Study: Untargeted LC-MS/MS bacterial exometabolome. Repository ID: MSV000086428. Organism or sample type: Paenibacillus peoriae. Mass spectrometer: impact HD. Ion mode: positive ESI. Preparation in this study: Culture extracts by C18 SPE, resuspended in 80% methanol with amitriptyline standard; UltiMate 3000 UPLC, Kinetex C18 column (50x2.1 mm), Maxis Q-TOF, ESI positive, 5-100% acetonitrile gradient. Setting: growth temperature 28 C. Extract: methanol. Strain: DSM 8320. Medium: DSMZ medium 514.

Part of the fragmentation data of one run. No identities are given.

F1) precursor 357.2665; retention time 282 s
# m/z	Height
95.040	49.73
107.043	58.15
109.059	49.29
119.045	55.86
133.063	62.30
135.079	71.73
147.081	63.96
161.099	71.24
215.153	54.64
357.266	100.00

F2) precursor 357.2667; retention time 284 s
# m/z	Height
119.045	48.05
121.061	38.18
133.064	61.18
135.079	67.48
147.081	61.77
149.098	58.94
159.083	41.02
161.101	46.53
247.149	42.36
357.266	100.00

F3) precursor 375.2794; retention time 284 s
# m/z	Height
107.044	29.88
133.063	32.23
135.079	25.44
147.081	54.49
149.098	25.56
161.099	40.67
175.117	21.95
189.138	25.22
247.149	25.00
357.267	100.00

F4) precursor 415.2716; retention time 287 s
# m/z	Height
119.045	66.41
133.028	19.54
135.044	28.28
147.082	23.90
329.160	47.81
330.155	24.60
357.141	17.70
396.218	100.00
397.219	37.93
415.274	73.32

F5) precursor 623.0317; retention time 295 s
# m/z	Height
331.939	8.79
393.961	14.78
413.967	9.34
415.963	13.06
455.981	14.83
475.988	19.54
477.981	29.66
540.002	85.29
558.015	24.24
623.031	100.00

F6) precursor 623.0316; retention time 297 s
# m/z	Height
331.939	11.72
393.960	17.27
413.968	11.55
415.965	15.78
455.980	18.19
475.989	21.34
477.984	35.75
540.003	93.47
558.014	34.97
623.032	100.00

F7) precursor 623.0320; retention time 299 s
# m/z	Height
331.939	9.42
393.962	15.42
413.968	11.94
415.962	11.34
455.978	16.48
475.990	17.76
477.983	29.74
540.003	83.23
558.014	29.32
623.031	100.00

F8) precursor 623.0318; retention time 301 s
# m/z	Height
331.938	11.58
393.961	19.08
413.967	14.84
415.962	12.74
455.980	17.12
475.988	16.08
477.984	39.51
540.003	93.83
558.014	35.39
623.031	100.00

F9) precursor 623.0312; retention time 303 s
# m/z	Height
331.938	9.23
393.959	13.41
413.968	12.84
415.963	9.51
455.979	16.75
475.986	16.48
477.983	31.17
540.003	86.79
558.015	26.09
623.031	100.00

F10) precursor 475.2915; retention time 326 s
# m/z	Height
104.947	5.09
147.083	4.49
251.025	86.43
252.028	13.56
307.093	100.00
308.096	15.66
315.170	5.79
363.161	80.52
364.165	21.85
473.334	9.18

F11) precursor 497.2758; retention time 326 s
# m/z	Height
128.915	5.20
186.967	6.19
205.054	3.76
268.985	4.20
365.173	4.48
441.207	24.38
442.205	7.52
497.275	100.00

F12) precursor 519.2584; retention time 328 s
# m/z	Height
104.948	1.08
128.916	1.29
186.968	1.18
268.973	0.73
307.099	0.93
308.101	0.66
363.160	1.36
517.366	11.07
519.257	100.00

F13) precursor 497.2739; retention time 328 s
# m/z	Height
104.949	6.93
251.026	2.88
258.097	3.42
441.212	27.51
442.217	9.93
495.253	4.17
497.276	100.00

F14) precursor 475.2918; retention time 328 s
# m/z	Height
147.081	4.71
186.962	4.82
251.025	83.20
252.029	12.88
307.093	100.00
308.097	26.71
363.159	88.96
364.162	23.29
419.228	7.04
473.339	37.30

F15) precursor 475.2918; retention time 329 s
# m/z	Height
104.948	4.32
147.079	3.45
251.025	80.66
252.029	12.08
307.093	100.00
308.094	20.57
363.160	70.85
364.163	16.46
419.226	6.26
473.336	17.09

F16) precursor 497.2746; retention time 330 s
# m/z	Height
104.950	3.80
175.005	2.40
186.966	6.76
254.962	2.86
441.209	26.00
442.216	4.16
497.275	100.00

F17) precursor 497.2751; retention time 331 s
# m/z	Height
104.949	5.37
175.006	1.63
176.034	1.32
186.969	1.95
308.096	1.70
385.145	3.16
441.209	24.26
442.213	7.79
459.223	1.97
497.276	100.00

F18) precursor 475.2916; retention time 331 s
# m/z	Height
251.026	100.00
252.030	13.18
307.093	99.80
308.097	20.53
309.101	3.11
363.160	85.21
364.166	22.83
419.226	6.60
420.230	3.02
473.337	6.82

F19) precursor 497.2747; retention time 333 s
# m/z	Height
186.963	0.68
253.030	1.03
364.165	1.01
365.167	1.00
385.143	2.62
386.145	0.93
417.181	0.69
441.208	24.80
442.212	5.60
497.274	100.00

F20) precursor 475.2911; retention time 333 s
# m/z	Height
251.026	81.79
252.030	9.76
307.093	100.00
308.097	21.45
325.103	2.86
363.160	83.20
364.162	21.47
365.167	3.14
419.226	7.15
473.339	6.09

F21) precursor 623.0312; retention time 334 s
# m/z	Height
393.958	16.63
413.965	9.45
415.963	13.47
455.980	12.91
475.988	17.82
477.981	33.85
540.002	81.88
541.007	10.58
558.013	27.82
623.032	100.00

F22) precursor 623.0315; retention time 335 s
# m/z	Height
393.962	23.35
413.967	11.49
415.964	11.68
455.983	22.02
475.987	20.15
477.983	34.31
540.005	84.28
541.006	12.20
558.014	36.46
623.031	100.00

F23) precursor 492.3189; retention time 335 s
# m/z	Height
104.948	6.71
251.027	19.27
307.092	47.56
308.101	12.88
363.160	100.00
364.165	18.68
419.228	28.22
420.227	9.55
441.211	17.02
489.312	7.03

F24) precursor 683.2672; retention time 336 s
# m/z	Height
186.967	5.04
228.960	7.82
337.092	4.23
498.269	5.13
519.258	100.00
520.260	26.05
521.276	5.67
521.456	8.37
547.472	13.13
601.269	3.96

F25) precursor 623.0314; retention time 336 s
# m/z	Height
331.939	11.94
393.960	11.90
413.969	13.16
415.964	16.08
455.982	14.51
475.989	22.08
477.983	39.82
540.003	88.79
558.016	33.96
623.032	100.00

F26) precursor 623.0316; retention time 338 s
# m/z	Height
393.961	15.59
413.968	9.74
415.963	11.11
455.980	12.83
475.989	16.26
477.983	33.20
540.003	85.53
541.003	10.03
558.012	30.44
623.031	100.00

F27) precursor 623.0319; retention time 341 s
# m/z	Height
393.959	15.63
413.966	7.75
415.965	11.50
455.982	11.80
475.988	14.61
477.983	26.47
540.003	83.06
541.004	10.48
558.013	28.50
623.032	100.00

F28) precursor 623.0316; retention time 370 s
# m/z	Height
393.962	16.44
413.969	11.24
415.965	13.36
455.980	18.72
475.987	19.90
477.985	39.09
540.003	81.83
541.003	11.02
558.014	32.60
623.031	100.00

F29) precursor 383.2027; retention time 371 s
# m/z	Height
104.950	8.06
184.860	16.13
193.058	5.02
195.076	5.87
217.055	4.67
301.196	100.00
302.199	19.67
381.173	5.16

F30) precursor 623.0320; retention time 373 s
# m/z	Height
393.960	19.68
413.969	11.09
415.966	9.18
455.980	13.54
475.985	17.22
477.984	36.36
540.002	82.67
541.008	8.06
558.016	28.71
623.032	100.00

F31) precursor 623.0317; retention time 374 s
# m/z	Height
331.937	9.72
393.960	17.40
413.969	8.89
415.962	14.44
455.981	14.30
475.986	16.91
477.984	25.28
540.002	73.74
558.015	32.23
623.031	100.00

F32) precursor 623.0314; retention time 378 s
# m/z	Height
331.938	11.12
393.961	15.88
413.967	11.57
415.964	11.06
455.980	14.47
475.985	21.70
477.983	36.56
540.002	98.32
558.016	28.37
623.032	100.00

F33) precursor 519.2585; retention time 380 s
# m/z	Height
104.948	3.55
123.077	3.02
128.916	2.68
184.860	5.43
186.964	2.05
381.288	4.39
431.352	3.27
517.379	3.05
517.465	4.57
519.258	100.00

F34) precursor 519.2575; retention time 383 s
# m/z	Height
104.948	3.30
123.077	1.95
184.858	6.24
186.964	3.03
221.087	1.86
378.324	1.66
384.768	2.16
445.371	1.66
517.466	2.18
519.258	100.00

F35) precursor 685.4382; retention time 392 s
# m/z	Height
175.010	2.42
184.858	4.61
242.832	1.95
346.778	5.11
446.728	1.85
519.256	8.36
520.265	4.32
547.470	3.18
549.485	5.08
685.438	100.00

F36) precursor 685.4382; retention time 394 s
# m/z	Height
95.043	1.76
184.858	6.48
284.796	2.03
369.176	1.90
519.259	10.72
520.259	3.45
547.475	2.22
549.483	2.74
683.442	2.32
685.438	100.00

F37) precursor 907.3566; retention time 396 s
# m/z	Height
119.044	0.78
124.048	0.92
690.245	0.60
768.291	0.82
769.303	0.57
886.377	1.59
887.386	1.12
907.357	100.00

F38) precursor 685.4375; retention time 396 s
# m/z	Height
80.899	1.37
184.858	1.84
221.096	1.50
265.086	1.61
395.197	1.34
519.257	5.54
520.260	3.15
547.474	1.84
549.486	2.76
685.440	100.00

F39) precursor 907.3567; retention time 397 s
# m/z	Height
119.044	0.71
124.048	1.12
247.145	0.58
253.079	0.67
284.794	0.58
768.307	1.06
809.325	0.68
886.376	1.45
887.389	0.82
907.356	100.00

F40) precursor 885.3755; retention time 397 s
# m/z	Height
119.045	94.48
377.043	14.25
649.214	20.56
689.248	30.83
767.293	80.47
768.293	32.23
807.326	44.41
808.331	31.64
809.337	9.40
885.372	100.00

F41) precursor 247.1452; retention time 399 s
# m/z	Height
83.014	7.29
104.949	5.09
124.047	100.00
148.052	17.09
184.859	11.16

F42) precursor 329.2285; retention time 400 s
# m/z	Height
95.002	9.59
104.951	11.54
128.914	6.50
184.860	100.00
185.859	13.56
186.191	8.29
186.859	11.54
326.364	11.78
327.365	16.00
329.232	7.39

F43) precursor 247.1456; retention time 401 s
# m/z	Height
80.899	11.10
104.947	6.77
107.016	5.58
107.921	5.44
124.048	100.00
125.053	4.99
148.051	28.22
165.084	17.94
184.861	14.15

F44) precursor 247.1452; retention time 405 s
# m/z	Height
107.018	8.51
107.924	4.50
124.048	100.00
125.054	4.13
148.053	20.02
165.080	18.15
184.861	17.59
189.085	4.50

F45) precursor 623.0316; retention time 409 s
# m/z	Height
184.861	16.65
331.941	10.22
351.946	10.41
393.960	13.82
475.987	14.39
477.984	34.10
540.005	76.66
541.004	9.44
558.012	24.47
623.033	100.00

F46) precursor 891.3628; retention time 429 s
# m/z	Height
184.859	0.51
229.122	0.59
415.137	3.02
416.145	1.00
499.198	0.92
571.465	0.52
712.487	0.92
734.466	0.52
735.474	0.51
891.361	100.00

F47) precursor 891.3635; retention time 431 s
# m/z	Height
163.976	4.64
184.860	1.63
415.137	2.64
587.550	1.77
669.452	3.47
712.494	6.26
713.512	1.55
734.474	2.15
774.501	2.21
891.363	100.00

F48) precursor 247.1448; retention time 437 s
# m/z	Height
80.900	5.23
104.949	8.48
107.016	5.34
124.048	100.00
125.053	5.39
148.051	28.17
165.075	4.21
166.975	5.34
184.860	12.16

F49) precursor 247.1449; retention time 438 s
# m/z	Height
80.897	4.71
104.948	12.24
107.017	6.53
124.047	100.00
125.051	7.75
148.052	34.67
165.081	9.52
184.862	8.31

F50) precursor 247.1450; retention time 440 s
# m/z	Height
80.898	7.70
104.949	12.07
107.015	6.90
124.048	100.00
125.050	7.05
148.052	30.59
162.964	5.38
165.082	10.25
184.858	10.61
185.859	12.65

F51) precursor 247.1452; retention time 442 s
# m/z	Height
83.013	6.92
104.947	5.43
107.019	15.27
124.048	100.00
125.049	5.76
148.052	32.01
163.003	4.33
165.081	6.27
184.860	23.35

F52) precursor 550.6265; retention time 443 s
# m/z	Height
104.948	4.94
175.004	2.51
184.860	12.19
185.862	2.43
186.965	2.37
298.325	2.96
346.777	2.39
385.160	2.34
548.620	2.62
550.626	100.00

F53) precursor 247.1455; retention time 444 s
# m/z	Height
80.898	6.16
82.897	4.75
107.018	4.98
124.048	100.00
125.052	5.57
148.052	20.37
165.080	5.25
166.981	4.53
184.860	12.36
206.115	3.17

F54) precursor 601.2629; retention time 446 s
# m/z	Height
176.033	4.64
181.054	4.35
184.861	13.51
266.870	3.33
392.786	3.81
519.257	100.00
520.262	38.53
521.264	4.97
599.296	3.56
599.502	8.01

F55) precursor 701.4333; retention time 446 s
# m/z	Height
107.925	3.97
181.053	5.41
184.858	5.50
195.068	3.97
284.793	4.32
459.203	4.01
699.419	7.51
699.585	9.34
699.630	4.80
701.434	100.00

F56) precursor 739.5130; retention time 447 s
# m/z	Height
120.926	34.72
163.976	100.00
575.501	60.30
576.504	17.36
597.488	58.50
598.493	30.13
599.498	15.58
695.464	25.90
736.486	26.66
739.507	18.01

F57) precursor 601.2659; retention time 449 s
# m/z	Height
104.950	2.44
172.950	3.51
176.034	3.22
184.862	8.65
186.966	4.43
519.257	100.00
520.261	31.37
521.261	5.46
599.428	3.17
599.471	2.75

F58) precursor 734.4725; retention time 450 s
# m/z	Height
120.925	12.17
163.975	16.54
167.948	9.29
185.961	9.74
413.201	11.83
478.226	5.89
575.501	12.38
597.485	8.53
695.458	7.70
734.473	100.00

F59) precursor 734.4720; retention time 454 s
# m/z	Height
120.926	11.68
163.976	23.14
185.963	5.33
301.196	5.33
413.196	11.80
415.209	6.78
478.223	6.90
575.504	12.28
597.480	9.75
734.475	100.00

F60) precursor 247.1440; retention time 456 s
# m/z	Height
83.011	4.81
107.018	7.07
107.923	4.81
124.047	100.00
125.050	14.58
148.050	16.98
166.974	10.42
189.083	5.61

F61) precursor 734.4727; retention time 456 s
# m/z	Height
120.927	5.56
163.975	12.27
167.947	8.85
184.857	5.78
413.195	9.76
478.220	6.77
575.501	13.00
597.483	6.47
695.463	6.34
734.471	100.00

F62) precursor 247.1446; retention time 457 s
# m/z	Height
104.947	7.42
107.016	11.43
124.047	100.00
125.053	5.92
148.051	26.54
149.051	4.90
165.080	7.07
184.859	15.10
185.863	4.56

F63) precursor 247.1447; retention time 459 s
# m/z	Height
80.898	16.54
82.897	5.18
83.012	6.74
104.949	13.49
124.048	100.00
125.050	6.25
148.052	27.39
165.082	10.01
184.859	10.08

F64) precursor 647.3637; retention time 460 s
# m/z	Height
104.949	2.58
175.005	2.80
184.859	3.91
186.966	2.77
337.088	4.36
586.494	2.67
587.535	3.68
645.362	3.12
645.551	2.69
647.365	100.00

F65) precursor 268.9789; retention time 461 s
# m/z	Height
104.949	100.00
132.951	5.12
144.908	6.65
184.858	11.29
186.966	15.78

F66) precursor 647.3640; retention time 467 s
# m/z	Height
183.035	1.76
184.858	2.70
337.092	3.30
587.552	3.48
608.421	15.03
609.427	7.38
645.427	1.99
645.484	2.36
645.542	2.67
647.364	100.00

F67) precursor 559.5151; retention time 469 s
# m/z	Height
123.002	7.73
160.987	4.43
181.056	5.01
184.860	12.60
211.066	5.14
501.386	3.66
519.256	6.15
520.263	4.47
557.489	11.46
559.514	100.00

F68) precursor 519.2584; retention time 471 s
# m/z	Height
80.900	1.65
104.949	4.46
123.078	3.14
176.035	1.61
186.966	1.84
444.367	2.58
459.210	1.83
517.359	1.97
517.462	2.77
519.259	100.00

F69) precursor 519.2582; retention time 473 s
# m/z	Height
123.078	3.71
175.001	2.75
184.860	1.57
186.968	1.97
209.054	1.59
279.107	1.64
444.380	1.60
517.379	4.00
517.465	5.00
519.257	100.00

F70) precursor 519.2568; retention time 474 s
# m/z	Height
104.950	1.71
120.950	1.74
123.077	2.13
175.003	2.80
184.861	2.86
186.967	1.94
444.377	3.11
517.371	3.81
517.457	2.19
519.258	100.00

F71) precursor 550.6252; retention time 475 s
# m/z	Height
104.948	1.58
123.002	2.54
134.964	1.58
176.038	1.48
184.861	1.55
293.115	1.48
295.134	1.77
298.329	2.91
467.212	1.36
550.625	100.00

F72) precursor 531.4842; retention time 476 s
# m/z	Height
104.950	9.67
123.002	6.87
175.005	4.45
184.859	5.77
186.968	11.58
221.095	3.79
459.397	4.41
529.290	3.02
529.463	4.41
531.485	100.00

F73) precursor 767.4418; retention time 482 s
# m/z	Height
102.085	6.50
104.948	9.26
186.966	3.30
266.875	3.78
519.260	6.88
685.438	100.00
686.441	61.77
687.448	16.92
765.418	5.58
765.538	3.74

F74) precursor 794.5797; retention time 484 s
# m/z	Height
138.018	3.52
184.862	3.30
198.946	2.89
268.974	4.07
524.317	12.49
552.354	4.65
553.357	4.98
734.476	7.70
791.492	4.81
794.580	100.00

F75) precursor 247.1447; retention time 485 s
# m/z	Height
83.015	6.02
102.043	5.26
104.948	5.67
107.019	12.51
124.047	100.00
125.051	9.57
148.050	12.99
165.083	6.35
166.977	6.08

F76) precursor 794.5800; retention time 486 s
# m/z	Height
130.120	7.56
186.963	6.18
196.965	8.88
197.053	5.08
251.075	5.90
524.313	9.71
552.351	8.77
734.469	16.71
791.503	11.86
794.580	100.00

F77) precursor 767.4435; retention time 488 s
# m/z	Height
102.085	10.58
176.036	3.50
184.861	3.50
381.188	2.89
519.256	6.58
683.275	2.89
685.438	100.00
686.442	54.64
687.449	15.12
765.409	4.66

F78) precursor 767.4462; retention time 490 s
# m/z	Height
102.083	13.13
104.949	2.49
175.003	4.33
268.974	3.03
519.259	5.39
685.440	100.00
686.443	48.71
687.446	8.13
688.456	2.90
765.431	4.50

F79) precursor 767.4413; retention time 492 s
# m/z	Height
102.082	11.74
104.949	3.05
519.262	6.63
685.437	100.00
686.441	43.80
687.442	11.09
765.425	3.01
765.469	2.61

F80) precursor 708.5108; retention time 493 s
# m/z	Height
163.976	18.81
495.259	63.33
496.262	20.40
549.488	14.04
551.327	84.47
552.328	36.52
607.389	100.00
608.396	37.11
663.453	87.16
664.456	32.81

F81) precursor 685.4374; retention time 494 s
# m/z	Height
685.437	100.00

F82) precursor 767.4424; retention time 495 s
# m/z	Height
102.083	7.62
685.437	100.00
686.440	46.56
687.444	12.27

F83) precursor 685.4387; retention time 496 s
# m/z	Height
685.438	100.00

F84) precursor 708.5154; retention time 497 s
# m/z	Height
439.195	9.70
495.261	57.52
496.266	24.88
551.324	79.25
552.331	41.85
607.393	100.00
608.396	37.13
663.457	66.11
664.459	31.08
665.463	7.28

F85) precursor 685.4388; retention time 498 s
# m/z	Height
685.439	100.00

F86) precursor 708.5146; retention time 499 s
# m/z	Height
439.195	12.23
495.261	79.83
496.263	21.06
551.327	98.10
552.328	33.98
607.391	100.00
608.395	45.41
663.456	78.17
664.460	34.64
665.468	9.30

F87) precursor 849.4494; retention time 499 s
# m/z	Height
104.949	4.80
186.966	5.24
685.438	100.00
686.442	43.73
687.445	10.97

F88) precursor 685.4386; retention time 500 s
# m/z	Height
685.439	100.00

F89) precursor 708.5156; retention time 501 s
# m/z	Height
439.200	12.12
495.261	64.89
496.262	17.87
551.328	100.00
552.329	34.42
553.336	10.84
607.392	83.89
608.394	39.53
663.456	81.98
664.458	36.30

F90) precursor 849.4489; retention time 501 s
# m/z	Height
104.949	4.79
186.967	4.52
685.438	100.00
686.442	48.24
687.447	11.24

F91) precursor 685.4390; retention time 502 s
# m/z	Height
685.439	100.00

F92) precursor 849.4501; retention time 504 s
# m/z	Height
104.949	4.64
186.967	4.60
685.439	100.00
686.443	41.92
687.444	10.73

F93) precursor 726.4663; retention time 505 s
# m/z	Height
685.439	100.00
686.443	49.93
687.446	11.86

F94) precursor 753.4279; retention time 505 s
# m/z	Height
88.065	6.54
551.325	2.17
607.390	2.63
685.437	100.00
686.443	44.82
687.446	12.76

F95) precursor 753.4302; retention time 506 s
# m/z	Height
88.065	13.07
120.926	2.28
607.392	2.33
608.394	2.06
663.454	3.60
685.440	100.00
686.441	49.54
687.446	12.65
688.451	3.02

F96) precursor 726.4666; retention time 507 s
# m/z	Height
685.439	100.00
686.443	49.17
687.446	11.64

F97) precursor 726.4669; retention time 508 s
# m/z	Height
685.439	100.00
686.443	48.71
687.445	10.94

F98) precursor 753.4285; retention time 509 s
# m/z	Height
88.065	13.20
551.325	3.11
552.327	2.21
575.509	2.26
597.487	2.21
607.386	2.71
685.438	100.00
686.441	51.86
687.447	8.54

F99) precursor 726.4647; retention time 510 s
# m/z	Height
685.438	100.00
686.441	48.44
687.445	11.50

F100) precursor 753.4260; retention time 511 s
# m/z	Height
88.066	11.84
90.044	2.40
495.270	2.57
551.324	4.27
597.486	2.13
607.393	2.48
663.460	2.93
685.438	100.00
686.440	42.24
687.445	12.94

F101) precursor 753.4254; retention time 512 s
# m/z	Height
88.065	16.05
496.259	3.51
551.327	4.02
607.373	3.38
608.396	2.91
685.436	100.00
686.437	58.94
687.443	12.17
688.452	4.40
695.471	4.06

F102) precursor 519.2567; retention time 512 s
# m/z	Height
104.949	5.72
175.001	3.50
333.186	2.43
437.183	3.47
438.181	3.82
461.210	2.94
517.307	2.65
517.378	3.25
517.425	2.84
519.256	100.00

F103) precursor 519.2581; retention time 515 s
# m/z	Height
104.948	2.68
132.950	2.76
175.001	4.77
193.058	2.06
197.052	2.89
307.134	2.11
437.192	3.02
517.370	4.85
517.467	5.05
519.256	100.00

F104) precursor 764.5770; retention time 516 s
# m/z	Height
100.069	6.67
102.084	11.22
685.439	100.00
686.442	28.49
687.447	7.06

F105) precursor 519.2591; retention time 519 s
# m/z	Height
104.950	2.86
123.079	3.94
184.859	2.52
205.060	2.35
380.340	2.52
444.372	3.01
517.274	2.39
517.376	4.41
517.470	4.32
519.258	100.00

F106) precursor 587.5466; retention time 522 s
# m/z	Height
137.020	3.54
175.000	4.67
277.117	2.85
439.218	2.93
519.253	5.00
566.905	2.79
579.933	2.93
585.452	3.96
585.529	13.75
587.548	100.00

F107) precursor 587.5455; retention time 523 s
# m/z	Height
318.913	2.69
335.199	2.38
519.255	5.10
529.313	2.55
529.890	2.94
579.922	5.17
585.306	2.40
585.449	3.35
585.524	12.01
587.546	100.00

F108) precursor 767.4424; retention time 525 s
# m/z	Height
102.084	11.58
685.437	100.00
686.355	2.06
686.442	50.39
687.448	11.16

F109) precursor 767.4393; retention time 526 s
# m/z	Height
102.084	17.93
104.951	2.33
175.004	2.58
186.966	2.05
685.438	100.00
686.442	51.76
687.439	8.14
688.448	3.65
765.477	2.25

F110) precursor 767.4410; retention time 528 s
# m/z	Height
102.084	15.03
103.086	2.76
104.949	3.58
685.438	100.00
686.442	43.92
687.446	16.85
765.413	3.58
765.484	2.82
765.530	2.02

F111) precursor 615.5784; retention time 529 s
# m/z	Height
104.950	2.56
176.038	2.51
237.089	3.45
269.113	3.09
329.137	2.48
559.529	3.04
613.346	6.29
613.433	3.98
613.559	3.98
615.579	100.00

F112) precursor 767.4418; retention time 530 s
# m/z	Height
102.084	19.51
104.064	2.15
104.948	2.15
186.969	2.46
255.098	2.15
551.329	2.74
685.439	100.00
686.441	49.56
687.445	15.45
765.409	3.53

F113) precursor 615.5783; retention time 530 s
# m/z	Height
123.002	3.92
137.018	2.96
175.005	3.31
181.053	5.62
313.146	3.21
323.136	2.71
559.515	4.72
613.327	4.72
613.563	2.86
615.580	100.00

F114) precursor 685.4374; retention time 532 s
# m/z	Height
685.438	100.00

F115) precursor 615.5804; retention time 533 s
# m/z	Height
104.948	1.55
181.048	1.43
186.964	2.03
193.054	2.19
235.106	1.51
293.161	1.93
439.233	1.55
559.502	2.20
613.544	2.34
615.578	100.00

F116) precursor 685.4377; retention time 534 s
# m/z	Height
685.437	100.00

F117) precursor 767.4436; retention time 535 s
# m/z	Height
102.084	11.55
104.949	3.75
198.954	2.54
237.086	2.70
685.435	100.00
686.438	45.85
687.449	10.80
764.538	2.10
765.422	5.63
765.518	2.54

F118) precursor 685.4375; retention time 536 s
# m/z	Height
685.437	100.00
